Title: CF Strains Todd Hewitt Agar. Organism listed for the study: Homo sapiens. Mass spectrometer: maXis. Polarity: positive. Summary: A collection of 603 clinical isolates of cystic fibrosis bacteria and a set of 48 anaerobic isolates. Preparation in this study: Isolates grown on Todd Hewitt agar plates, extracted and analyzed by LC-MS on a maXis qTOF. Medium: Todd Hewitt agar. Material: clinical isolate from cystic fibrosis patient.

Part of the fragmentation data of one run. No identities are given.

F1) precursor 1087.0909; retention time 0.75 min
924.0242 5
923.0149 16
922.1343 7
922.0097 100
605.0413 8
513.2072 7
365.1671 8
272.1649 8
172.1070 8
166.0869 22
149.0569 8
101.1025 8

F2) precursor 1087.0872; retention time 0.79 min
923.0030 22
922.0159 100
920.8823 8
594.5542 7
382.1257 5
351.2019 7
188.0712 6
166.0885 34
120.0811 6

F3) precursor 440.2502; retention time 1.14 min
438.2597 8
341.1996 13
326.8003 8
313.0161 10
309.1592 10
287.1566 9
273.1201 8
258.1593 12
244.1310 100
237.1598 8
227.1006 13
181.0553 8
169.1335 22
148.0818 9
147.0754 32
142.9631 8
130.0507 14
127.0866 9
126.0579 11
115.1024 8
110.0595 9
84.0552 10

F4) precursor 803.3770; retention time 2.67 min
803.3785 100
598.7346 21
487.2595 14
474.2601 13
473.2428 17
472.2392 56
445.2478 17
384.2204 13
373.1676 16
358.1659 20
354.1397 19
343.1640 11
332.1432 26
327.1779 11
300.1859 12
258.1461 15
244.1278 24
208.9535 14
187.1084 20
152.0544 11
147.0770 11
126.0510 11

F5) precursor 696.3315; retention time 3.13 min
696.3320 100
680.3019 9
679.3092 10
651.3057 11
568.2712 9
528.3037 10
482.2964 10
470.2250 10
468.2398 12
356.6729 9
344.1826 10
338.1702 9
318.1602 10
312.1916 13
312.1529 10
260.1236 9
244.1269 14
241.0796 9
229.1539 9
217.1223 11
215.1388 9
129.1008 12

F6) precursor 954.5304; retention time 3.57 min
852.8206 3
755.3893 3
659.3197 3
653.2595 3
629.2532 4
520.2590 3
519.2600 4
518.2607 10
496.2805 8
492.2522 3
461.2666 6
460.2653 25
459.2604 100
423.7534 3
387.2349 4
379.1972 5
360.1891 16
326.1787 3
294.1768 3
263.1409 4
197.1255 18
60.9574 4

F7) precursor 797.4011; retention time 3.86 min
780.3809 19
578.1702 16
550.9780 15
442.2499 22
441.2543 36
440.2484 100
423.2207 31
395.2642 15
358.1570 21
331.1753 19
330.1586 23
271.0935 15
250.1666 15
233.1298 17
229.1526 57
226.1569 19
214.1320 17
213.1096 19
212.1411 16
212.1019 81
184.1083 22
128.1128 15

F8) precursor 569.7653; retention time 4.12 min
569.7731 25
567.2324 14
561.2510 25
526.5123 17
525.7956 14
525.2596 33
513.2518 15
474.2756 39
473.2740 100
441.2521 15
441.2194 21
376.2195 47
365.7143 14
360.1942 20
294.1797 26
279.1734 22
275.1443 20
244.1299 21
230.1152 14
198.1294 15
197.1285 34
169.1357 19

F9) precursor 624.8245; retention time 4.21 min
608.3071 56
587.3148 46
555.1803 50
527.1996 72
462.2757 46
451.1748 50
451.1241 48
430.0371 58
409.8692 48
403.2556 48
388.2287 46
358.1350 48
299.1054 46
231.1199 46
229.1517 56
217.0826 73
203.1042 75
201.1304 50
189.0874 54
159.0889 49
116.0709 100
110.0739 75

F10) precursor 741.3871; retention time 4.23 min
741.3952 100
738.3787 22
704.0273 22
577.5618 26
529.5164 26
440.2454 37
418.2468 24
397.1713 23
360.1810 22
329.1870 22
292.1059 23
284.1460 34
269.1279 27
246.1300 37
245.0833 23
229.1526 29
216.0999 25
212.1004 34
206.0243 23
200.1348 24
184.1074 26
178.0910 22

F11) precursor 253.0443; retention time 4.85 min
250.9345 11
249.2275 11
242.0276 16
237.0277 43
225.0623 12
220.0220 9
219.0382 10
218.0831 11
210.0991 10
208.0984 15
208.0539 9
207.0556 58
198.0929 12
185.0393 14
182.0740 12
181.0686 10
180.0651 10
179.0927 9
179.0585 100
138.9837 10
132.9251 17
113.0557 12

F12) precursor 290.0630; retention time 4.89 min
274.0608 11
273.0526 48
270.1989 10
269.0255 15
262.0479 11
255.0458 38
253.0444 20
237.0304 27
226.0689 11
225.0693 40
219.0234 16
208.0611 21
207.0553 100
200.0671 14
197.0701 13
181.0692 12
179.0598 43
172.0391 10
168.0303 9
159.0623 10
145.0480 11
115.0789 9

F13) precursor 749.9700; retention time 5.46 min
678.9520 2
573.8792 2
535.7465 2
510.3184 7
509.3110 39
508.3066 2
506.8025 5
506.3127 3
479.9745 2
415.1261 2
395.1927 2
394.2314 2
393.7313 2
367.0152 2
308.0867 2
284.1631 4
267.1539 13
266.1512 100
264.2795 2
264.1354 3
208.9650 2
176.8912 2

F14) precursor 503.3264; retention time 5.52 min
432.0225 2
325.3927 2
284.0756 2
280.2189 2
265.9854 3
262.1651 3
261.1664 20
260.1644 88
252.8430 2
245.1718 11
245.0490 2
245.0023 3
244.2213 2
244.1691 100
242.1523 4
239.0860 2
235.1132 2
215.8107 2
198.8937 2
172.0764 3
162.0528 5
160.0677 2

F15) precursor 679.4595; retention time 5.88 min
679.4593 100
663.4611 9
632.6241 8
598.5165 7
502.8135 7
467.0887 7
461.9558 10
460.9993 7
419.2479 8
393.0778 8
378.8586 9
371.2322 8
296.9746 7
244.1352 7
238.0269 9
221.1942 7
211.1434 7
203.0818 8
151.0083 9
134.1083 8
131.0023 15
115.9593 8

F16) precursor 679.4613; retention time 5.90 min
679.4561 100
644.0154 9
640.7858 7
629.0347 7
588.1113 12
578.4994 9
568.8766 11
532.9229 11
514.2676 9
488.1630 9
479.9798 9
471.9047 8
440.2015 8
431.1477 9
425.1874 8
356.0247 9
349.9853 11
317.1306 9
247.1326 7
188.9539 7
173.0342 8
151.0025 11

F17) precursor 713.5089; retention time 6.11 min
605.0801 3
583.2418 4
559.0659 4
519.0293 4
480.0357 4
444.0547 4
413.2757 4
391.7976 5
335.1323 4
309.0052 4
300.3076 24
299.3056 100
297.2965 3
294.1822 4
282.2779 21
271.1588 3
244.9619 4
208.0294 4
191.0608 4
176.0674 4
170.9873 3
109.1001 3

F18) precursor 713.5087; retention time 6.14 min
494.2646 3
493.1382 3
438.1975 5
437.1950 13
408.0566 3
301.3119 5
300.3072 14
299.3670 4
299.3051 100
298.2846 4
297.2896 5
282.2786 25
281.6952 3
236.9882 3
227.0927 3
192.8207 4
151.0121 4
149.0059 3
131.0000 4
117.0897 4
116.9503 3
111.1193 3

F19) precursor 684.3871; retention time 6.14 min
623.9935 7
560.0864 8
543.9406 8
543.0187 7
439.8340 8
438.1962 9
437.2689 9
437.1924 28
426.2697 7
415.1912 7
284.0724 9
274.1756 7
273.1963 6
271.1900 18
270.1863 100
264.7194 6
251.9746 8
237.1627 8
171.1069 9
155.0351 7
135.0789 6
97.0992 9

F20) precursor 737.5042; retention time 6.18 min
737.5024 97
665.0294 12
647.0258 11
606.0301 11
604.8170 12
563.0361 11
524.8024 12
498.3263 11
441.0194 18
440.5311 13
438.1983 46
437.2602 16
437.1932 100
378.9672 15
340.9735 12
324.3122 12
323.3059 37
321.2826 11
315.2043 15
233.1786 12
230.0233 16
217.1419 13

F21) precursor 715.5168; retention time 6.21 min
582.9725 13
514.9249 13
503.2453 14
503.0312 14
460.7919 19
437.1925 17
399.1266 13
315.1647 15
313.3322 18
302.1178 15
300.3115 18
299.3066 100
285.1755 16
282.2813 30
233.1760 27
231.0973 13
202.1816 16
201.1187 14
175.1325 18
170.9664 13
154.0144 14
117.0949 16

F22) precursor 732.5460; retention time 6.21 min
693.8784 12
675.1861 12
675.0208 15
627.0057 12
617.3959 14
582.9725 11
551.1174 11
496.0424 11
438.1914 24
437.1902 100
434.0907 13
391.9430 12
350.9521 12
342.2036 13
251.1861 10
231.0762 13
228.9988 15
204.0828 12
175.1321 20
135.0049 15
129.1024 11
95.0086 12

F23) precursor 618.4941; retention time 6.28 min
486.9987 11
463.1266 18
454.8558 9
449.3272 9
436.8286 10
428.9742 10
404.2262 12
371.1359 12
351.2426 10
349.3066 10
348.3046 29
347.3029 100
345.2788 9
320.1711 9
296.1868 13
295.1795 23
294.1826 37
292.1705 26
292.0955 9
249.0294 9
237.1992 11
136.0092 12

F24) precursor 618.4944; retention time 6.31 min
540.0063 13
530.3168 10
505.1557 11
452.2437 11
364.9273 10
348.3427 11
348.3072 23
347.3017 100
324.1423 10
306.9293 12
295.1920 10
294.1828 47
293.1797 10
292.1975 12
292.1631 14
253.8206 14
253.1275 10
246.9820 10
242.1912 10
233.0051 10
213.1758 10
130.0460 12

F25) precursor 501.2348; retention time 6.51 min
410.9933 9
410.1976 16
409.1869 52
408.8882 11
355.1846 9
355.1508 10
354.1693 16
353.2092 12
353.1628 92
353.1008 15
337.1668 10
336.1578 38
335.1538 100
318.1445 17
317.1424 37
300.1449 12
270.3314 11
242.0831 11
228.7464 10
222.9982 10
209.0974 10
175.9962 12

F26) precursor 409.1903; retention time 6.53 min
357.1604 17
355.0350 18
353.1674 46
338.2588 18
337.1555 20
335.1544 100
323.1689 21
318.1555 19
317.1422 39
287.2242 16
275.1510 16
251.0921 17
241.2644 21
238.0362 18
233.0753 27
218.0098 16
176.0175 18
149.0108 20
148.0829 16
134.0621 19
132.1044 26
123.0738 27

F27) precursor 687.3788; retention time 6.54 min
595.3165 6
534.0324 5
457.6720 4
455.1705 5
429.3086 4
413.3425 5
413.1930 5
412.2116 6
410.1915 26
409.1909 100
357.1846 5
353.1648 7
336.1613 5
335.1539 10
323.1559 4
317.1438 9
293.1435 4
273.0907 5
204.9730 5
173.0054 5
172.9871 5
169.0176 4

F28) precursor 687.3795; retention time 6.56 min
609.0969 9
596.3542 9
537.0961 14
491.5284 18
453.1283 9
410.1981 12
409.1891 100
369.1018 9
363.1565 9
354.1644 12
353.1655 27
335.2053 10
335.1579 21
317.1870 12
317.1391 12
298.2057 9
237.1046 10
193.1356 10
162.0458 10
147.1119 10
132.9847 10
111.0900 10

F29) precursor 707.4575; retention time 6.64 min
707.4546 100
705.4575 12
663.0766 9
606.8369 11
591.4608 13
572.1568 11
564.9945 11
544.8402 9
538.1835 9
530.0151 17
514.9297 12
461.8914 10
428.1926 11
406.2634 11
378.8544 16
371.1591 11
322.3126 11
290.9587 12
253.9823 10
184.9553 12
149.0155 10
142.0093 12

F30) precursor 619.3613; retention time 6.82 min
619.3655 100
574.1746 13
573.3673 11
563.3559 15
508.4049 10
490.1671 12
477.9733 11
460.2436 15
453.0433 12
449.1290 13
443.2716 10
382.1581 12
349.3152 11
347.1825 10
338.0445 13
327.3356 16
300.0724 13
226.9488 15
194.9353 18
149.0130 15
147.0033 14
133.0511 19

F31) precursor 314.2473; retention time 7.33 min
314.2470 100
225.7406 16
214.1214 21
188.0693 26
186.1224 13
186.0890 14
186.0518 14
185.1203 19
185.0817 37
184.0704 14
175.0619 31
173.0810 15
172.0736 34
161.0325 14
160.0753 13
159.1059 17
159.0659 25
142.0162 17
133.0511 17
130.0665 13
91.0533 16
77.0607 15

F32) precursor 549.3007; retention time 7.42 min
473.2310 7
380.2257 8
380.1744 32
379.1700 100
371.1518 5
352.0074 6
351.1277 8
342.2188 6
337.1444 6
283.0549 6
251.1140 7
242.2844 6
233.1123 14
229.1887 8
215.1019 6
211.0914 5
199.0173 5
171.0628 6
150.0195 6
121.0707 8
117.9608 5
104.9941 7

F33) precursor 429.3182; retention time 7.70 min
429.3189 100
424.8307 7
385.2193 5
373.2343 7
371.1748 9
358.1545 9
327.0912 10
326.3226 10
324.3278 3
318.8533 6
313.2976 10
303.1766 12
263.0597 10
246.9856 8
245.0835 7
236.1293 9
162.0509 7
151.1515 12
147.1120 6
131.0001 6
59.8912 11

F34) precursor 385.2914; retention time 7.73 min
385.2915 100
328.0736 8
326.2865 4
326.0927 11
325.3277 3
324.3230 30
323.2593 10
312.2006 5
307.9649 8
240.2711 8
235.0551 7
232.9629 5
214.9094 9
211.9732 6
201.1656 7
147.1167 10
131.0000 7
120.0404 8
105.0724 8
86.0978 10
79.0560 11

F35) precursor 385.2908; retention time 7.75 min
385.2910 100
343.0097 9
341.1845 8
332.3578 11
326.3295 8
325.3338 8
324.6976 7
324.3271 27
304.1810 7
301.9384 9
296.2863 8
286.9376 13
282.0724 8
275.9460 8
270.1385 7
259.0319 10
214.2454 8
200.0759 9
194.9660 8
168.9813 12
149.0083 10
110.0678 9

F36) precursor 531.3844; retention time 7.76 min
531.3848 100
475.2308 12
400.6853 6
391.1960 10
378.2859 9
367.1679 6
365.1936 6
359.2084 7
351.1477 12
350.9711 6
345.2297 9
343.2270 6
340.2283 8
309.0053 8
270.1843 6
225.1050 7
216.9220 6
189.0848 7
184.9905 8
172.9477 6
143.0177 9
110.0803 6

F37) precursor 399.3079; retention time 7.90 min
399.3072 100
397.2943 9
353.1495 8
341.7040 12
291.2370 8
288.1580 10
284.1830 12
281.1917 8
246.1801 11
236.2422 12
193.7992 14
184.1210 7
125.0888 19

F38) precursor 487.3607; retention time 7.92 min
487.3610 100
484.2527 13
376.2435 14
367.1071 13
312.2920 15
311.1828 15
299.2212 13
276.0221 15
254.0997 12
245.1083 16
233.1084 13
218.1153 11
209.1234 11
203.0733 11
151.1001 11
139.0751 13
132.0967 11
125.1022 11
110.1033 11
107.9671 11
107.0522 16
98.9731 11

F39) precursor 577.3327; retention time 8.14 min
575.4091 9
545.3699 8
491.2862 8
408.2040 7
407.2019 13
381.1773 9
380.1738 25
379.1698 100
378.9670 8
368.8308 9
355.4247 7
347.3274 9
289.2054 7
265.1564 7
261.1448 11
252.1358 7
233.1785 7
233.1132 7
162.0497 7
149.0148 18
104.9951 8
95.0611 7

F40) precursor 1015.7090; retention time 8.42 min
694.1252 6
689.7066 8
688.4229 6
687.4379 16
686.5360 8
686.4402 73
685.5234 12
685.4376 100
684.4802 7
681.0829 7
629.2433 6
628.3012 6
596.1890 6
591.7511 6
575.3712 6
477.2524 6
354.3009 7
354.0054 6
353.2614 12
350.7849 6
332.8363 6
223.8897 6

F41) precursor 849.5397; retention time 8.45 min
811.2057 8
809.0083 11
807.9954 9
729.3263 8
595.4125 7
580.6617 7
520.2584 17
519.6726 9
519.2590 100
518.8844 10
497.3009 7
487.1263 8
477.3783 9
435.1727 8
425.3507 10
412.2636 7
400.2953 7
353.2641 12
329.1798 8
249.0202 8
244.8499 7
74.0611 11

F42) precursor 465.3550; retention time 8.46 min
465.3557 100
463.4610 11
369.3561 13
368.3526 61
353.2381 11
351.1426 9
333.8201 12
328.3170 15
312.3011 11
311.3320 12
311.2924 50
301.0618 10
211.0885 11
204.9985 10
184.9554 10
184.1642 12
169.1028 11
137.1364 9
132.9893 10
128.1106 10
102.0903 10
95.0824 14

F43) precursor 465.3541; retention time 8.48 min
465.3535 100
394.3709 4
368.3594 15
354.3269 5
353.2314 12
352.2382 6
328.3201 4
312.2933 4
311.2941 17
310.8599 6
295.1921 5
263.1077 4
235.1433 4
176.0699 4
151.1464 4
123.1155 4
110.0573 4
109.0980 4
102.0898 10
95.0842 4
85.0641 5
84.0812 4

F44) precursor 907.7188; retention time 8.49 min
904.6362 5
648.3580 6
640.5078 6
500.7779 6
499.8307 5
483.2422 6
481.2864 6
476.3145 5
468.4295 7
467.3607 5
466.4279 5
466.3547 37
465.4298 7
465.3553 100
463.5076 5
404.0465 5
398.2812 7
375.2143 5
353.2538 5
313.2690 5
242.2835 17
101.0624 6

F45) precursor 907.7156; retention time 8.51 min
893.3236 10
684.9844 11
664.4849 9
576.9503 8
570.8641 9
568.8235 10
533.7836 9
471.1528 8
466.3590 51
465.3543 100
465.2340 12
464.8139 12
433.1471 9
395.1928 8
323.9456 9
297.1079 10
254.8257 9
250.1130 11
243.2877 10
242.2810 18
203.1298 11
168.9528 12

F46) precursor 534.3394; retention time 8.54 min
534.3380 100
516.5327 12
497.3367 12
497.2803 12
443.3683 11
422.2115 23
367.1667 16
364.1801 10
350.6622 13
350.1710 13
318.7112 10
304.0424 12
288.8738 12
281.1417 11
278.1764 28
266.1089 11
237.1658 14
222.1061 13
203.1044 14
194.0096 10
135.0074 11
95.0843 17

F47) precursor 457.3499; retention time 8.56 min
457.3528 100
455.4586 12
455.2381 12
454.4241 9
413.2533 14
411.2635 14
369.4188 11
356.7299 12
329.1979 18
327.0662 10
319.2366 8
310.1736 11
295.2300 14
267.7295 10
144.0824 16
135.0790 13
134.9981 9
132.0830 16
125.0977 14
119.0883 13
99.0818 18
97.1090 14

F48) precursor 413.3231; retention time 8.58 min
413.3225 100
410.7073 6
410.4495 6
395.3393 6
359.3554 6
340.3254 7
337.1297 7
327.0805 13
325.3607 9
305.3089 5
287.0117 7
247.0292 9
194.0982 8
186.1821 6
174.0003 7
164.9358 9
161.1335 7
149.0156 8
147.1143 7
138.1179 9
101.0585 7
93.0694 9

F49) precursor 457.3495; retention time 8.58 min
457.3476 100
455.4332 17
416.6955 10
413.2533 14
343.2381 10
341.2375 15
332.7893 14
322.7841 18
320.2604 11
317.1976 17
295.2300 10
277.2057 16
254.1853 16
246.1395 11
231.0099 15
186.0194 18
185.8893 15
185.1095 13
175.1560 16
161.1360 10
133.0901 19
115.9635 14

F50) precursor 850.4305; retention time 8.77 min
850.4233 100
840.2068 11
747.8901 11
731.6373 12
685.4344 15
616.8340 11
597.8992 11
587.7398 11
578.5386 11
504.3247 11
463.2943 11
461.0762 11
432.2090 12
389.3112 11
386.0859 13
382.0421 13
309.1873 12
302.8582 11
298.0273 11
195.0105 12
183.0921 16
80.9514 14

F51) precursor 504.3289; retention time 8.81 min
504.3299 100
448.2734 20
445.3163 27
444.3052 55
442.2956 14
332.1848 40
306.1882 16
305.1742 20
269.2277 15
254.1400 25
253.1375 13
249.3121 13
236.1269 60
218.1131 19
208.1324 20
207.1387 13
190.1219 44
189.1368 14
181.1229 12
177.0553 16
161.9141 17
124.0438 13

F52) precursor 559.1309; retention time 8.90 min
559.1298 100
355.0609 25
325.2466 19
309.2290 14
308.2650 16
292.2046 21
289.1982 16
281.1649 16
277.1660 14
276.1575 18
276.0782 17
251.0824 15
246.0241 15
227.0328 15
217.1768 19
200.1799 14
199.1687 15
186.8853 16
181.1604 14
164.9332 18
125.0977 18
95.0862 18

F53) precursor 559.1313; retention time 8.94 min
559.1334 56
557.4281 15
557.3658 10
557.3120 22
456.2782 9
448.2248 10
432.7259 11
414.1189 10
377.2122 11
374.1144 10
368.2165 10
357.0644 16
325.2498 9
307.1424 9
302.2154 24
301.7281 10
301.2569 9
301.2109 100
287.0052 9
240.8786 9
208.9137 11
163.1130 11

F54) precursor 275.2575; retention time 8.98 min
205.0952 8
202.0816 12
189.0743 13
188.0701 25
186.1252 13
178.0726 8
176.1017 13
176.0696 14
175.0928 13
175.0628 100
174.9745 16
174.0580 9
163.0646 9
161.0477 13
160.0754 10
160.0352 9
147.0682 41
146.0623 20
144.0704 11
134.0689 11
130.0710 11
118.0687 11

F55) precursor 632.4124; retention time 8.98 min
632.4135 100
630.4077 19
575.3488 18
573.3997 19
572.3931 44
521.2803 15
520.2859 19
475.2612 16
461.2661 13
460.2637 18
435.9902 13
435.3222 15
408.1530 21
405.3426 17
350.1523 14
334.1542 15
333.9878 19
314.2023 14
307.0132 13
301.2137 49
247.0528 14
233.0843 17

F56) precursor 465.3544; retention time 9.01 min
465.3550 100
463.3499 10
463.3008 16
462.4044 10
431.3991 10
406.2436 11
377.2698 11
353.2315 20
311.2945 10
257.1286 13
244.8469 11
243.2135 14
239.1415 14
237.1107 14
220.1251 11
207.1058 10
187.1109 12
184.8881 10
179.0900 16
146.0673 11
95.0843 10
80.9460 13

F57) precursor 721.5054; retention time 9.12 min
719.5729 16
719.4554 21
685.5421 20
685.4391 100
663.4495 13
632.4243 13
607.4038 19
579.5283 26
578.5198 28
577.5219 33
540.7235 13
524.4697 15
453.0692 13
401.2269 17
393.2947 22
349.2789 13
242.1576 13
231.1007 14
194.9971 26
145.0888 18
135.0421 14
95.0844 17

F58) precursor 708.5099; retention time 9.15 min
708.5134 18
664.4553 22
663.4514 42
608.3881 17
607.3840 100
566.3854 14
552.3473 13
551.3302 67
496.2565 13
495.2588 24
492.2695 14
475.3397 15
475.2920 13
436.2356 14
413.2618 13
367.2140 13
357.2034 19
301.1724 16
300.0763 12
189.1643 12
117.0902 15
95.0825 13

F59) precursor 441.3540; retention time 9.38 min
441.3538 100
439.5051 7
439.3759 10
438.0060 7
401.7847 8
399.2385 8
396.0356 9
369.2318 10
358.3690 8
354.6980 7
295.2882 8
262.8567 12
224.8815 9
217.9217 9
184.9772 11
184.8880 23
176.0649 8
156.8997 10
155.0897 11
111.0796 7
108.0790 9
83.0830 11

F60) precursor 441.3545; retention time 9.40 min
441.3542 100
438.5007 9
418.0358 12
403.2602 9
401.2778 11
353.1734 11
352.6831 13
343.2787 11
328.1241 9
327.0986 9
310.2753 10
305.0034 12
228.1065 10
184.8892 10
177.0581 10
167.1156 11
163.1459 11
140.1439 10
84.0789 9
81.0355 9
80.9460 12
59.9928 8

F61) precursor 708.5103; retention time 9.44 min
705.5033 11
705.4160 10
665.4594 14
664.4542 31
663.8146 9
663.5094 10
663.4563 66
608.3944 34
607.3907 79
552.3285 29
551.3267 100
496.2694 30
495.2623 47
446.2697 9
439.2032 12
425.7325 10
415.0579 9
293.0923 11
164.0078 10
131.0342 9
125.1022 10
108.0840 9

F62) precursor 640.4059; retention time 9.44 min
640.4031 100
637.3822 25
533.3067 9
470.8427 10
469.7347 9
446.7192 9
320.8513 9
285.0954 10
279.7868 13
269.1529 9
261.1684 10
260.1723 10
240.8816 9
229.1411 11
220.1282 11
203.1298 17
200.1197 11
157.1214 11
114.0916 9
87.0439 22
81.0713 13
72.9974 10

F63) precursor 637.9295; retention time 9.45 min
636.3954 100
635.4123 57
506.6634 63
385.7578 52
371.7725 59
345.2115 56
341.1936 52
334.1676 87
329.1332 56
316.2001 58
273.1793 62
269.1013 66
258.1607 65
229.1406 76
215.1223 53
204.1598 52
203.1243 73
200.9514 67
200.1167 60
117.0878 53
116.0792 55
87.0445 89
